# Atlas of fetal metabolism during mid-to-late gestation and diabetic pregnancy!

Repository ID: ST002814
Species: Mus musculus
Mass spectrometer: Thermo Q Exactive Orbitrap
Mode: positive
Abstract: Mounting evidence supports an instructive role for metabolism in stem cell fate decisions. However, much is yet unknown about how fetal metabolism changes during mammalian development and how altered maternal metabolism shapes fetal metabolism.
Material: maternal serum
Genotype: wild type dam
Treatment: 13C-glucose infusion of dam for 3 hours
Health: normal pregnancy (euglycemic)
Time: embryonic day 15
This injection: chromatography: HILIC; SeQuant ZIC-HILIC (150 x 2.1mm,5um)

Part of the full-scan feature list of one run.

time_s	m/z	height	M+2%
1027	94.933	6.4e4	-
1027	277.094	6.3e4	-
1027	178.898	6.1e4	-
1027	824.635	6.0e4	-
1027	178.936	5.9e4	-
1027	862.591	5.8e4	-
1027	98.926	5.5e4	-
1027	698.634	4.9e4	-
1027	236.837	4.5e4	-
1027	542.740	4.4e4	-
1027	81.988	4.4e4	-
1027	442.782	4.4e4	-
1027	178.865	4.4e4	-
1027	798.591	4.3e4	-
1027	178.808	4.1e4	-
1027	691.679	3.9e4	-
1027	692.678	3.9e4	-
1027	922.593	3.6e4	-
1027	614.654	3.5e4	-
1027	682.661	3.5e4	-
1027	800.588	3.2e4	-
1027	198.898	3.2e4	-
1027	946.570	3.1e4	-
1027	94.922	3.1e4	-
1027	580.697	3.1e4	-
1027	500.722	2.9e4	-
1027	664.676	2.7e4	-
1027	611.700	2.7e4	-
1027	764.633	2.7e4	-
1027	842.607	2.6e4	-
1027	962.544	2.6e4	-
1027	650.688	2.6e4	-
1027	618.689	2.5e4	-
1027	960.546	2.3e4	-
1027	826.633	2.1e4	-
1027	780.608	2.1e4	-
1027	898.547	2.0e4	-
1027	351.098	1.9e4	-
1030	176.849	2.6e5	-
1030	738.654	1.7e5	-
1030	676.654	1.7e5	-
1030	576.698	1.7e5	-
1030	678.652	1.1e5	-
1030	838.610	9.7e4	-
1030	776.609	9.6e4	-
1030	372.750	8.9e4	-
1030	176.908	6.8e4	-
1030	778.608	6.2e4	-
1030	176.885	6.0e4	-
1030	840.608	5.7e4	-
1030	178.847	5.7e4	-
1030	342.826	5.3e4	-
1030	876.566	5.3e4	-
1030	480.738	5.2e4	-
1030	514.698	5.1e4	-
1030	198.922	5.0e4	-
1030	878.565	4.6e4	-
1030	180.877	4.6e4	-
1030	452.697	4.6e4	-
1030	254.864	3.7e4	-
1030	232.039	3.3e4	-
1030	700.665	3.0e4	-
1030	680.651	2.8e4	-
1030	160.930	2.7e4	-
1030	138.901	2.5e4	-
1030	336.809	2.3e4	-
1030	138.875	2.1e4	-
1030	814.564	2.1e4	-
1030	976.520	2.0e4	-
1034	176.903	9.8e4	-
1034	176.815	9.1e4	-
1034	243.980	8.8e4	-
1034	288.005	8.6e4	-
1034	143.926	6.3e4	-
1034	260.898	1.9e4	-
1034	281.838	1.8e4	-
1037	94.906	8.2e4	-
1037	176.939	5.0e4	-
1037	89.069	4.9e4	-
1037	172.919	3.5e4	-
1037	104.008	1.9e4	-
1037	157.979	1.3e4	-
1040	94.955	3.4e4	-
1040	160.956	1.5e4	-
1044	238.179	5.5e3	-
1047	218.102	6.1e3	-
1051	228.195	9.1e3	-
1051	730.687	6.2e3	-
1051	630.731	5.9e3	-
1051	488.759	5.7e3	-
1051	444.770	5.2e3	-
1055	550.758	7.4e3	-
1055	712.713	7.0e3	-
1055	592.774	6.7e3	-
1055	242.884	5.9e3	-
1055	129.066	5.6e3	-
1058	238.890	2.2e4	-
1058	320.835	1.4e4	-
1058	372.828	1.2e4	-
1058	612.758	1.2e4	-
